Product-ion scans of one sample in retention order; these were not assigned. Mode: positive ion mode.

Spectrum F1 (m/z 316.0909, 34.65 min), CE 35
+++ [>20%] at m/z 298.2599 / 280.2257.
++ [5-20%] at m/z 262.2722.
+ [<5%] at m/z 297.2863 / 268.3083 / 245.2559 / 233.2673.

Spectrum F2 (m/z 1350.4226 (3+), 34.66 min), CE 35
+++ [>20%] at m/z 1642.4622.
++ [5-20%] at m/z 1698.9564 / 1641.6259 / 1476.5101 / 652.0895.
+ [<5%] at m/z 1477.2007 / 1403.3309 / 1132.7098 / 1095.4135 / 765.1877 / 489.0875.

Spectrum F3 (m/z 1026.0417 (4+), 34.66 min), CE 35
+++ [>20%] at m/z 996.9928 / 992.5283 / 990.9202 / 987.9839 / 968.6937 / 938.5823.
++ [5-20%] at m/z 1353.5062 / 1199.0483 / 1140.5959 / 1114.2609 / 1113.4821 / 1064.0862 / 1006.3730 / 982.0913 / 964.3054 / 932.3853 / 882.0137 / 853.2369.

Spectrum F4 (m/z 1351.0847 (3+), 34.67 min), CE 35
+++ [>20%] at m/z 1642.8309.
++ [5-20%] at m/z 1699.4980 / 1477.2723 / 1476.5946 / 1403.4020 / 765.0791 / 652.0894.
+ [<5%] at m/z 1780.6923 / 1644.3151 / 1641.7010 / 1478.0050 / 1199.8237 / 1198.9764 / 1133.3076 / 1095.6411 / 489.0022.

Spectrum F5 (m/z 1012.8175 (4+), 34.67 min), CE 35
+++ [>20%] at m/z 1187.0671 / 1132.8193 / 1095.0938.
++ [5-20%] at m/z 1199.1903 / 1198.5657 / 1187.6804 / 1095.9827 / 1064.3826 / 990.6300 / 984.5814 / 902.5869 / 765.1821 / 652.0917.
+ [<5%] at m/z 1353.5302 / 1170.0221 / 1113.4680 / 952.3694 / 854.6820.

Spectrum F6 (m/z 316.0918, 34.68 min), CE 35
+++ [>20%] at m/z 298.2564 / 280.2809.
++ [5-20%] at m/z 297.3364 / 262.3252.
+ [<5%] at m/z 251.2943 / 250.2762 / 242.1854 / 135.1462.

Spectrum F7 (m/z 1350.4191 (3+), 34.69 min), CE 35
+++ [>20%] at m/z 1642.3597 / 1641.7570 / 1476.6324.
++ [5-20%] at m/z 1698.5291 / 1402.9524 / 1132.9017 / 765.1332 / 651.9758.
+ [<5%] at m/z 1780.3254 / 1593.8445 / 1198.8533 / 765.9774 / 488.9686.

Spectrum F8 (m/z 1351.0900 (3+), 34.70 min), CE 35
+++ [>20%] at m/z 1642.7963.
++ [5-20%] at m/z 1699.3966 / 1641.7755 / 1477.4026 / 1476.6112 / 652.0634.
+ [<5%] at m/z 1700.1519 / 1644.3704 / 1404.0190 / 1403.0952 / 1198.9148 / 1133.3500 / 1095.5703 / 766.1227 / 765.0541 / 653.1078 / 489.1013.

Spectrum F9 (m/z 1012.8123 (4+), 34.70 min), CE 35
+++ [>20%] at m/z 1187.2087 / 1133.1578 / 1095.2021 / 984.5466.
++ [5-20%] at m/z 1198.8739 / 1113.8040 / 1064.9382 / 1064.0546 / 990.6309 / 985.7170 / 935.9089 / 902.7585 / 764.9254 / 652.0703.
+ [<5%] at m/z 1132.5216 / 887.2637 / 766.1493 / 489.0980.

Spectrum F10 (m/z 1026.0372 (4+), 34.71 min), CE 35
+++ [>20%] at m/z 997.1686 / 992.8918 / 991.2590 / 969.0811.
++ [5-20%] at m/z 1353.6960 / 1199.7625 / 1198.8142 / 1114.5350 / 1064.3220 / 1061.7222 / 992.2916 / 990.5352 / 988.6184 / 987.8848 / 964.5907 / 938.3014 / 932.5078 / 853.4078.

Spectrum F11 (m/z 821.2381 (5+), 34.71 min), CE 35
+++ [>20%] at m/z 1146.5870 / 1145.7476 / 1062.5797 / 1061.8743 / 1061.2268 / 990.8076 / 988.5482 / 987.7653 / 906.7710 / 850.1562 / 756.2070 / 749.6588 / 748.8594 / 713.6537.
++ [5-20%] at m/z 1237.5237 / 1202.6787 / 1144.8993 / 661.0243.

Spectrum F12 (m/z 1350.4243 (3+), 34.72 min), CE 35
+++ [>20%] at m/z 1642.2981.
++ [5-20%] at m/z 1698.8138 / 1641.5695 / 1476.5228 / 1403.2880 / 1132.8156 / 652.0128.
+ [<5%] at m/z 1643.7198 / 1402.6776 / 1198.8516 / 1095.1909 / 1078.1350 / 765.1580 / 488.9794.

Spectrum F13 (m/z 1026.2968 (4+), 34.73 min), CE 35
+++ [>20%] at m/z 997.1887 / 992.7649 / 990.8281 / 988.7097 / 968.9366 / 938.6200 / 881.9934 / 853.7120.
++ [5-20%] at m/z 1380.1233 / 1354.3302 / 1199.7412 / 1198.8813 / 1113.9954 / 1064.6174 / 1055.8221 / 991.7842 / 987.8540 / 964.4431.

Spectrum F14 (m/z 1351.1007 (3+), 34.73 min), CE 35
+++ [>20%] at m/z 1642.8575.
++ [5-20%] at m/z 1699.2250 / 1642.0006 / 1477.4349 / 1476.6426 / 1133.4741 / 652.0481.
+ [<5%] at m/z 1780.9767 / 1700.0051 / 1644.3944 / 1403.4821 / 1199.6816 / 1199.0128 / 1095.4917 / 766.1140 / 765.1682 / 653.1365 / 488.9977.

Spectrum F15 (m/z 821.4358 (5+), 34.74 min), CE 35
+++ [>20%] at m/z 1147.0374 / 1146.2303 / 1145.2914 / 1062.0674 / 1061.3070 / 990.8940 / 988.7798 / 987.8333 / 906.6445 / 850.2499 / 756.2056 / 749.1531 / 713.5989 / 699.6006 / 660.9996.
++ [5-20%] at m/z 1238.1825 / 1062.8860 / 670.1498.

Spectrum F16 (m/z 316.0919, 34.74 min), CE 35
+++ [>20%] at m/z 298.3101.
++ [5-20%] at m/z 297.3220 / 270.1454 / 261.0905.
+ [<5%] at m/z 289.1393 / 286.1914 / 275.0167 / 273.2335 / 250.1168 / 212.2195 / 93.0786.

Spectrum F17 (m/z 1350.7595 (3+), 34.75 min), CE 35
+++ [>20%] at m/z 1642.6198.
++ [5-20%] at m/z 1698.8094 / 1641.8451 / 1476.9111 / 1403.1937 / 765.1570 / 651.9769.
+ [<5%] at m/z 1699.4293 / 1476.2499 / 1198.9899 / 1133.0101 / 1095.3298 / 653.1053 / 488.9868.

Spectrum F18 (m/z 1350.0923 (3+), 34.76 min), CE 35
+++ [>20%] at m/z 1981.7034 / 1783.6672 / 1780.4193 / 1698.9894 / 1690.6393 / 1642.6660 / 1641.8878 / 1639.3884 / 1581.4709 / 1476.9188 / 766.3499.
++ [5-20%] at m/z 1963.4366 / 1861.7595 / 784.5432 / 755.6921.

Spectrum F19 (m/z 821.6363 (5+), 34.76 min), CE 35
+++ [>20%] at m/z 1146.6326 / 1145.7412 / 1062.5886 / 1061.6235 / 990.6876 / 988.1529 / 906.9352 / 850.5901 / 756.1375 / 749.1940 / 713.6738.
++ [5-20%] at m/z 1237.6890 / 1203.2498 / 1145.0228 / 849.9897 / 750.1464 / 670.0773 / 661.0028.

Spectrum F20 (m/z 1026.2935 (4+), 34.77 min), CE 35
+++ [>20%] at m/z 997.1473 / 992.8568 / 990.7875 / 988.1770 / 968.8129.
++ [5-20%] at m/z 1353.8385 / 1199.4175 / 1198.6396 / 1114.7334 / 1113.8344 / 1064.2909 / 996.5317 / 990.0376 / 964.0117 / 938.5167 / 932.3309 / 882.1266 / 854.0635.

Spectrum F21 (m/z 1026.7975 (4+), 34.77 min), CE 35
+++ [>20%] at m/z 997.3503 / 992.8730 / 991.2401 / 969.0686.
++ [5-20%] at m/z 1248.8208 / 1199.0137 / 1114.7017 / 1113.8677 / 1064.4275 / 1006.3004 / 992.2261 / 990.4260 / 989.0699 / 988.0637 / 939.5997 / 938.7557 / 932.7426 / 882.2357.

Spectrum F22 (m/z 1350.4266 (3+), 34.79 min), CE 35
+++ [>20%] at m/z 1642.2494.
++ [5-20%] at m/z 1698.8898 / 1643.0804 / 1476.5074 / 1403.1167 / 765.1475 / 652.0991.
+ [<5%] at m/z 1593.3383 / 1550.0878 / 1477.3513 / 1198.6589 / 1132.9880 / 1095.1443 / 489.0974.

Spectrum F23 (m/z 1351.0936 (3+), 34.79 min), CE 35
+++ [>20%] at m/z 1642.8356.
++ [5-20%] at m/z 1699.2885 / 1642.0037 / 1477.5133 / 1476.7032 / 765.1634 / 652.0828.
+ [<5%] at m/z 1550.6075 / 1403.9630 / 1403.1017 / 1199.1130 / 1133.4503 / 1095.6943 / 766.1672 / 488.9830.

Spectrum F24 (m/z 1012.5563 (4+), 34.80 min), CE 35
+++ [>20%] at m/z 1187.3081 / 1132.9486 / 1095.3345 / 765.1686.
++ [5-20%] at m/z 1353.4955 / 1198.9828 / 1113.9836 / 1064.3518 / 985.3230 / 984.7023 / 935.9508 / 766.1945 / 652.0283 / 489.1420.
+ [<5%] at m/z 1354.2672 / 1096.4985 / 902.6411 / 653.0714.

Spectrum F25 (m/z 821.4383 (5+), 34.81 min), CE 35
+++ [>20%] at m/z 1237.5515 / 1146.6340 / 1145.7478 / 1062.1309 / 1061.4042 / 990.7144 / 988.2009 / 850.6790 / 849.9628 / 756.1198 / 749.6424 / 748.9402 / 713.6410 / 661.0900.
++ [5-20%] at m/z 1202.2634 / 1144.9484 / 989.1550 / 907.1909.

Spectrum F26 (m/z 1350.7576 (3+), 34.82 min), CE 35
+++ [>20%] at m/z 1642.8895 / 1642.2286.
++ [5-20%] at m/z 1699.4330 / 1698.7416 / 1643.9070 / 1477.3203 / 1476.6584 / 1403.5909 / 1133.0872 / 765.0707 / 652.1106.
+ [<5%] at m/z 1550.3624 / 1402.6699 / 1199.3616 / 1198.6562 / 1095.2018 / 653.1954 / 488.9583.

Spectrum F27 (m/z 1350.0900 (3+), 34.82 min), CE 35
+++ [>20%] at m/z 1642.5299 / 1526.6091 / 1266.5865 / 1236.8370 / 1064.2239.

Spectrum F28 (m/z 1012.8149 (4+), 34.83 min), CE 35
+++ [>20%] at m/z 1187.1406 / 1132.7112 / 1095.2163 / 765.1035.
++ [5-20%] at m/z 1113.8623 / 1096.9785 / 1064.8420 / 1064.2281 / 984.8066.
+ [<5%] at m/z 1353.5260 / 1199.0811 / 1198.3352 / 1133.3340 / 983.0322 / 902.8074 / 766.2454 / 652.1983 / 488.9353.

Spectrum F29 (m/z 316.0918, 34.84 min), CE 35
+++ [>20%] at m/z 298.2831 / 280.3256 / 261.0899.
++ [5-20%] at m/z 307.0421 / 297.1106 / 279.3403 / 273.1955 / 270.1862 / 259.9597 / 254.2374 / 218.9637 / 177.0955.
+ [<5%] at m/z 309.6729 / 308.6895 / 293.0499 / 258.1451 / 229.2911 / 203.9409.

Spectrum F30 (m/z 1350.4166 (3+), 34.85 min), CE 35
+++ [>20%] at m/z 1642.3578 / 1476.5587.
++ [5-20%] at m/z 1698.7264 / 1641.7255 / 1477.4069 / 1403.3617 / 1199.1157 / 765.1782 / 652.1769.
+ [<5%] at m/z 1780.1866 / 1643.6985 / 1633.3408 / 1549.9142 / 1402.6713 / 1132.7313 / 1095.0765 / 1078.2189 / 488.9982.

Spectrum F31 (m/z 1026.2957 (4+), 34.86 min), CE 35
+++ [>20%] at m/z 1353.4615 / 1198.9199 / 1114.0408 / 997.4517 / 996.8361 / 992.6324 / 991.0988 / 990.3381 / 988.8469 / 987.8889 / 968.8782 / 964.4954 / 938.6698.
++ [5-20%] at m/z 1199.8547 / 993.8276 / 932.0952 / 882.4739 / 803.8732.

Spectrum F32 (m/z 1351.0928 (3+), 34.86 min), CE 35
+++ [>20%] at m/z 1642.8378.
++ [5-20%] at m/z 1699.2046 / 1641.9252 / 1477.4930 / 1476.6844 / 1133.3997 / 765.1859 / 652.0725.
+ [<5%] at m/z 1699.9222 / 1594.0782 / 1550.7532 / 1403.5985 / 1198.8752 / 1132.7427 / 1095.7551 / 766.2627 / 652.9938 / 488.9731.

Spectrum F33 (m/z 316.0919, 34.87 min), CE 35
+++ [>20%] at m/z 298.3521 / 297.7318 / 260.8898.
++ [5-20%] at m/z 300.2095 / 288.1210 / 286.1225 / 274.9825 / 273.2040 / 212.1512 / 187.1320.
+ [<5%] at m/z 313.8953 / 312.9863 / 306.9926 / 296.0945 / 281.1292 / 274.2921 / 159.1524 / 113.9851.

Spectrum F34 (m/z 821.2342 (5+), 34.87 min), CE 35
+++ [>20%] at m/z 1237.6521 / 1202.1896 / 1146.8063 / 1145.9943 / 1145.3784 / 1062.5803 / 1061.8529 / 1061.2437 / 990.7780 / 988.1208 / 749.1394 / 713.5884 / 661.0946.
++ [5-20%] at m/z 988.9052 / 906.7283 / 850.6633 / 849.9069 / 791.4626.

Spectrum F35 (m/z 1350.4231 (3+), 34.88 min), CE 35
+++ [>20%] at m/z 1642.3915.
++ [5-20%] at m/z 1698.7311 / 1476.6976 / 1132.9237 / 765.0938 / 652.0265.
+ [<5%] at m/z 1981.2069 / 1780.2953 / 1699.8143 / 1641.5809 / 1550.0272 / 1477.4865 / 1403.1967 / 1198.6874 / 1095.0675 / 653.1362 / 489.0393.

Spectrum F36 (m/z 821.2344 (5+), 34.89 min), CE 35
+++ [>20%] at m/z 1146.6809 / 1145.7126 / 1062.0676 / 1061.2502 / 990.7846 / 987.7456 / 850.7714 / 756.0417 / 749.2180 / 713.6810 / 661.0609.
++ [5-20%] at m/z 1238.2260 / 1202.1289 / 1144.8674 / 907.2519 / 849.9196 / 805.7623 / 670.1533.

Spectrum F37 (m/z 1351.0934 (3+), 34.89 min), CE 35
+++ [>20%] at m/z 1642.7921.
++ [5-20%] at m/z 1699.5150 / 1641.8495 / 1477.0909 / 1133.1797 / 765.1010 / 652.0284.
+ [<5%] at m/z 1780.7281 / 1698.6808 / 1550.2408 / 1403.1833 / 1199.0906 / 1095.2531 / 766.0714 / 652.9882 / 489.0083.

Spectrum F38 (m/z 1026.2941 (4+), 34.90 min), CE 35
+++ [>20%] at m/z 997.1709 / 992.7875 / 990.6943 / 968.8611.
++ [5-20%] at m/z 1353.3461 / 1202.4749 / 1199.3950 / 1114.2487 / 1064.4590 / 1055.3960 / 991.7819 / 988.7573 / 987.8375 / 964.5320 / 939.0659 / 938.2965 / 932.2383 / 882.1053.

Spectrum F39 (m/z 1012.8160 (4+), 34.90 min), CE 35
+++ [>20%] at m/z 1132.8577 / 1095.0833 / 984.7260.
++ [5-20%] at m/z 1187.1104 / 1113.8601 / 1095.8085 / 1064.4652 / 902.7526 / 765.2411 / 651.9796.
+ [<5%] at m/z 1403.2828 / 1199.0394 / 1188.2080 / 1096.5062 / 994.3822 / 989.7039 / 930.4713.

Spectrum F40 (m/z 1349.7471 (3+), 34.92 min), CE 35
+++ [>20%] at m/z 1642.3336.
++ [5-20%] at m/z 1698.7643 / 1641.5598 / 1476.5198 / 1132.8296 / 765.2721 / 652.0406.
+ [<5%] at m/z 1643.8315 / 1550.2002 / 1403.5103 / 1402.8549 / 1199.4370 / 1198.5579 / 1095.0803 / 1077.9806 / 766.2582 / 489.0651.

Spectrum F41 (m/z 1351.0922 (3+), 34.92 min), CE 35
+++ [>20%] at m/z 1642.7899.
++ [5-20%] at m/z 1699.3633 / 1477.4720 / 1476.6581 / 765.0958 / 652.0742.
+ [<5%] at m/z 1700.0236 / 1550.9065 / 1404.1438 / 1403.4777 / 1402.7400 / 1199.3577 / 1133.0630 / 1095.5991 / 766.0636 / 653.0908 / 488.9612.

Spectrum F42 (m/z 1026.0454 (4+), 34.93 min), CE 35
+++ [>20%] at m/z 997.1680 / 992.7544 / 990.7582 / 968.8093.
++ [5-20%] at m/z 1199.8516 / 1198.9060 / 1114.8612 / 1113.6974 / 1065.0366 / 1064.1727 / 1061.4780 / 1001.9141 / 991.7756 / 988.1174 / 938.5236 / 903.8514 / 882.6410 / 881.7723.

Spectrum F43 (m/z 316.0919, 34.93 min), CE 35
+++ [>20%] at m/z 298.3570.
++ [5-20%] at m/z 297.1786 / 287.8229 / 274.2812 / 273.2783 / 272.2073 / 270.1412 / 262.3197 / 260.9579 / 260.1471 / 250.2787 / 242.2229 / 177.0379.
+ [<5%] at m/z 269.2877 / 254.1655 / 233.2544 / 187.2053 / 133.9803.

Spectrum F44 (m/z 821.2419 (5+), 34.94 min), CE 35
+++ [>20%] at m/z 1237.7883 / 1146.3507 / 1145.2964 / 1062.0258 / 1061.2883 / 988.0295 / 906.7416 / 850.1819 / 756.1325 / 749.2057 / 713.6407 / 660.8896.
++ [5-20%] at m/z 1238.5972 / 1202.1423 / 991.2913 / 990.6363 / 805.7894 / 699.4180.

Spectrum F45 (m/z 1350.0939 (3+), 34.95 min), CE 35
+++ [>20%] at m/z 1642.4916 / 1641.8904 / 1476.4929.
++ [5-20%] at m/z 1698.9940 / 1402.9843 / 1198.9652 / 764.9540 / 652.0176.
+ [<5%] at m/z 1780.5450 / 1643.8843 / 1549.6942 / 1477.3585 / 1248.5874 / 1133.0453 / 1095.2949 / 1077.8901 / 766.0050 / 489.1689.

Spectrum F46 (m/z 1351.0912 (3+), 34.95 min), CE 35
+++ [>20%] at m/z 1642.8341.
++ [5-20%] at m/z 1699.6290 / 1641.9089 / 1477.4031 / 1476.6327 / 1133.2241 / 652.0266.
+ [<5%] at m/z 1780.5797 / 1698.8578 / 1404.1227 / 1403.3726 / 1198.8678 / 1095.3909 / 766.1315 / 765.0632 / 489.0416.

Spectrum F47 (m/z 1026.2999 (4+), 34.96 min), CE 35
+++ [>20%] at m/z 1199.2821 / 997.1138 / 992.6801 / 991.4857 / 990.5444 / 988.2576 / 968.8860 / 853.7010.
++ [5-20%] at m/z 1248.6743 / 1114.7378 / 1113.9172 / 1064.3374 / 1061.9016 / 1005.8336 / 939.0687 / 938.1031 / 932.6506 / 882.0830.

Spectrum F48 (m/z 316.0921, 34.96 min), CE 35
+++ [>20%] at m/z 298.3470 / 280.3494.
++ [5-20%] at m/z 273.1683 / 271.8821 / 262.2458 / 260.9870 / 250.2976 / 242.2453 / 133.0693.
+ [<5%] at m/z 307.0451 / 301.1374 / 283.2573 / 279.0318 / 274.8890 / 273.9772 / 270.2378 / 268.2114 / 260.0755.

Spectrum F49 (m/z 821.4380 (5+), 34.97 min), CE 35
+++ [>20%] at m/z 1238.3048 / 1147.0027 / 1146.1853 / 1145.2947 / 1062.5122 / 1061.8958 / 1061.2521 / 991.2512 / 988.7354 / 987.7162 / 906.7405 / 850.1354 / 756.1216 / 749.1705 / 713.6091.
++ [5-20%] at m/z 750.1432 / 670.0855 / 660.8770.

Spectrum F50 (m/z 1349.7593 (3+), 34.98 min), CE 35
+++ [>20%] at m/z 1642.2894.
++ [5-20%] at m/z 1698.8949 / 1643.0839 / 1476.8616 / 1476.2096 / 765.1547 / 651.9828 / 489.1207.
+ [<5%] at m/z 1980.1331 / 1780.5648 / 1594.1884 / 1402.9836 / 1199.1938 / 1132.8472 / 1095.2660 / 1078.0884 / 653.0118.

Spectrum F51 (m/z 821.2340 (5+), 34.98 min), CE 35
+++ [>20%] at m/z 1146.1105 / 1145.3181 / 1062.1222 / 1061.3489 / 990.7779 / 988.6597 / 987.7773 / 756.0963 / 749.1810 / 713.5978 / 660.9878.
++ [5-20%] at m/z 1237.4615 / 907.1910 / 906.5764 / 850.5823 / 849.9464 / 699.5084 / 670.0003.

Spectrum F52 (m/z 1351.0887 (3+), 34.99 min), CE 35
+++ [>20%] at m/z 1643.0284 / 1642.2882.
++ [5-20%] at m/z 1699.5209 / 1477.3381 / 1476.6527 / 1403.3585 / 1199.4648 / 1133.2607 / 765.0134 / 653.1106 / 652.0465 / 489.0326.
+ [<5%] at m/z 1780.7892 / 1698.8304 / 1644.0758 / 1634.0295 / 1550.4670 / 1095.4125.

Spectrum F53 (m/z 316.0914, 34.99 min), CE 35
+++ [>20%] at m/z 298.3320 / 261.0292.
++ [5-20%] at m/z 307.6640 / 299.9401 / 299.1842 / 292.7971 / 279.1622 / 274.9687 / 273.2623 / 262.3255.
+ [<5%] at m/z 301.3594 / 287.9988 / 270.3379 / 268.3202 / 255.2019 / 251.2244 / 238.2098 / 221.9463.

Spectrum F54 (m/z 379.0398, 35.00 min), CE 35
+++ [>20%] at m/z 311.0428 / 310.1058.

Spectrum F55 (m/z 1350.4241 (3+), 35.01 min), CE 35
+++ [>20%] at m/z 1642.4543 / 1641.7836 / 1476.8359.
++ [5-20%] at m/z 1698.7198 / 1476.1647 / 1403.3300 / 1198.9644 / 765.0936 / 652.0643 / 489.0800.
+ [<5%] at m/z 1644.2379 / 1643.5078 / 1402.5774 / 1132.6813 / 1095.2659 / 1078.0305.

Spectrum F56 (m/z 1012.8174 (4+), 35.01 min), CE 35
+++ [>20%] at m/z 1132.8359 / 1095.0720.
++ [5-20%] at m/z 1187.1633 / 1096.0088 / 1064.1713 / 984.5701 / 935.8988 / 765.0005 / 652.0237.
+ [<5%] at m/z 1353.3063 / 1199.3186 / 1198.6738 / 1188.3787 / 1113.5615 / 1097.8433 / 990.9419 / 902.7782 / 489.1317.

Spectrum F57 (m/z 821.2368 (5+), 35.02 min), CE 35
+++ [>20%] at m/z 1237.7922 / 1146.6357 / 1146.0002 / 1145.3918 / 1062.0239 / 1061.2350 / 991.4763 / 988.6597 / 987.8367 / 906.7844 / 850.8552 / 849.9465 / 756.2112 / 749.7471 / 748.9310 / 714.1628 / 713.5494 / 660.8469.

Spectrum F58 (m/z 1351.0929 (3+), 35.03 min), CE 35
+++ [>20%] at m/z 1642.8864.
++ [5-20%] at m/z 1699.1808 / 1641.9445 / 1477.3831 / 1476.5316 / 652.0619.
+ [<5%] at m/z 1699.8888 / 1550.4138 / 1403.6171 / 1199.2769 / 1133.3031 / 1095.5402 / 766.0914 / 765.1241 / 489.0744.

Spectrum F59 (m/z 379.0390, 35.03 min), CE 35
+++ [>20%] at m/z 310.9898 / 310.0337.

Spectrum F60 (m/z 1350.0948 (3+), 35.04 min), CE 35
+++ [>20%] at m/z 1642.2881 / 1476.5526.
++ [5-20%] at m/z 1698.7686 / 1403.1431 / 1198.8160 / 765.1842 / 652.0190.
+ [<5%] at m/z 1699.6395 / 1643.6859 / 1641.5841 / 1549.9998 / 1132.7734 / 489.0885.

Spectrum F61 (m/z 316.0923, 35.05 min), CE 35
+++ [>20%] at m/z 298.3480 / 288.0869 / 280.2266 / 279.0552 / 273.2149 / 261.0871 / 212.1936.
++ [5-20%] at m/z 307.1270 / 301.3214 / 286.1215 / 284.9504 / 275.1731 / 270.2411 / 259.1508 / 251.1425 / 250.1546 / 242.2218 / 159.0895.

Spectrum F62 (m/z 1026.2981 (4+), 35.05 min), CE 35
+++ [>20%] at m/z 1199.4116 / 997.1693 / 991.9102 / 990.7194 / 988.2554 / 968.9104.
++ [5-20%] at m/z 1354.0431 / 1198.5581 / 1113.8177 / 1064.2102 / 996.5050 / 992.8718 / 939.1190 / 938.2196 / 932.7704 / 882.1741 / 853.5742 / 803.9296.

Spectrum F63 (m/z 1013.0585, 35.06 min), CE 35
+++ [>20%] at m/z 984.7931 / 935.6735 / 911.2196 / 902.8353 / 765.1584 / 652.0123 / 488.9247.
++ [5-20%] at m/z 991.4482 / 990.7456 / 982.5199 / 961.3113 / 930.9741 / 887.3763 / 855.2166 / 776.7084 / 766.0909 / 578.4039 / 358.1562.

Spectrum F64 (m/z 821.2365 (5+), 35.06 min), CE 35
+++ [>20%] at m/z 1146.1556 / 1145.3094 / 1061.8281 / 1061.1201 / 990.7890 / 987.7877 / 906.7353 / 850.3038 / 756.1118 / 749.6509 / 748.9392 / 713.6682 / 660.9141.
++ [5-20%] at m/z 1238.3269 / 1237.3914 / 988.5093 / 805.7276 / 699.5885.

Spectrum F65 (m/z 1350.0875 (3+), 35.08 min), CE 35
+++ [>20%] at m/z 1642.6171 / 1641.8988 / 1476.5540.
++ [5-20%] at m/z 1698.8667 / 1403.1073 / 1132.9021 / 765.1165 / 652.1005 / 489.0125.
+ [<5%] at m/z 1779.9303 / 1633.1976 / 1593.5822 / 1550.3234 / 1198.4055 / 1095.3535 / 1078.1235 / 1064.5164 / 653.2829.

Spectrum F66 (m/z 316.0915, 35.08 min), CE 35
+++ [>20%] at m/z 297.3109 / 288.2586 / 280.2507 / 275.0380 / 273.1631 / 261.0585 / 250.2454.
++ [5-20%] at m/z 295.0339 / 279.0312 / 274.0871 / 262.1094 / 252.2446 / 251.2068 / 223.2168 / 220.9936 / 216.9050 / 208.1863 / 201.0473.

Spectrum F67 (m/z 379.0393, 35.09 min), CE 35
+++ [>20%] at m/z 310.9717 / 310.0328.

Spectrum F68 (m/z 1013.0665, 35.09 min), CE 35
+++ [>20%] at m/z 990.5583 / 985.1716 / 984.5271 / 765.2361 / 652.1777.
++ [5-20%] at m/z 935.7090 / 902.4790 / 854.3304 / 766.1847 / 489.0276 / 460.8508.
+ [<5%] at m/z 983.6648 / 963.8036 / 888.4379 / 866.7950 / 669.5110 / 634.3265 / 617.0440.

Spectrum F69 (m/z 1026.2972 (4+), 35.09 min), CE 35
+++ [>20%] at m/z 997.3934 / 992.7196 / 990.8960 / 988.1272 / 969.2010.
++ [5-20%] at m/z 1199.7074 / 1198.9448 / 1114.1992 / 1064.8590 / 996.7358 / 993.4395 / 991.5339 / 989.1501 / 939.4908 / 938.6284 / 882.0405 / 854.0870 / 853.2811.

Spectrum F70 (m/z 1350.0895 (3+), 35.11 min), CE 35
+++ [>20%] at m/z 1642.9388 / 1642.2867 / 1476.6257.
++ [5-20%] at m/z 1699.4365 / 1698.7429 / 1643.9291 / 1477.3746 / 1403.2042 / 1198.6914 / 1133.0283 / 1095.2527 / 764.9898 / 652.0548 / 488.9576.
+ [<5%] at m/z 1780.4640 / 1633.3947 / 1550.6263 / 766.1750.

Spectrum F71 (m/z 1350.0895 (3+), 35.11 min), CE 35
+++ [>20%] at m/z 1699.2307 / 1642.5127 / 1285.9980 / 1186.7283 / 1094.9277 / 986.3348 / 652.0421.
++ [5-20%] at m/z 1698.4655 / 1633.5446 / 1243.5710.

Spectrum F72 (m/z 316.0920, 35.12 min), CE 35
+++ [>20%] at m/z 298.2906.
++ [5-20%] at m/z 296.9369 / 275.0118 / 273.1510 / 262.1859 / 261.0688 / 212.0928 / 169.1341.
+ [<5%] at m/z 306.8589 / 299.3348 / 292.9890 / 288.1968 / 287.2967 / 278.9666 / 258.1330 / 252.1206 / 222.0240 / 125.1005.

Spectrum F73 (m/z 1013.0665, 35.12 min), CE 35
+++ [>20%] at m/z 984.7324 / 935.7255 / 765.1255 / 652.0729.
++ [5-20%] at m/z 1009.1223 / 990.9795 / 961.5256 / 960.6692 / 912.2476 / 902.6544 / 805.1975 / 766.5244 / 749.1248 / 653.0178 / 606.0638 / 463.4844 / 460.8657 / 358.3983.

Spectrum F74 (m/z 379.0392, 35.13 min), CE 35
+++ [>20%] at m/z 310.9579 / 309.9213.

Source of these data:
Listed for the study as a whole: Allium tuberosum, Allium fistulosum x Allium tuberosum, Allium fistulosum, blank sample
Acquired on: LTQ-FT (Thermo Fisher Scientific)
Run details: tissue: leaf; cultivar: Nissatonegi; organism: Allium fistulosum
Study: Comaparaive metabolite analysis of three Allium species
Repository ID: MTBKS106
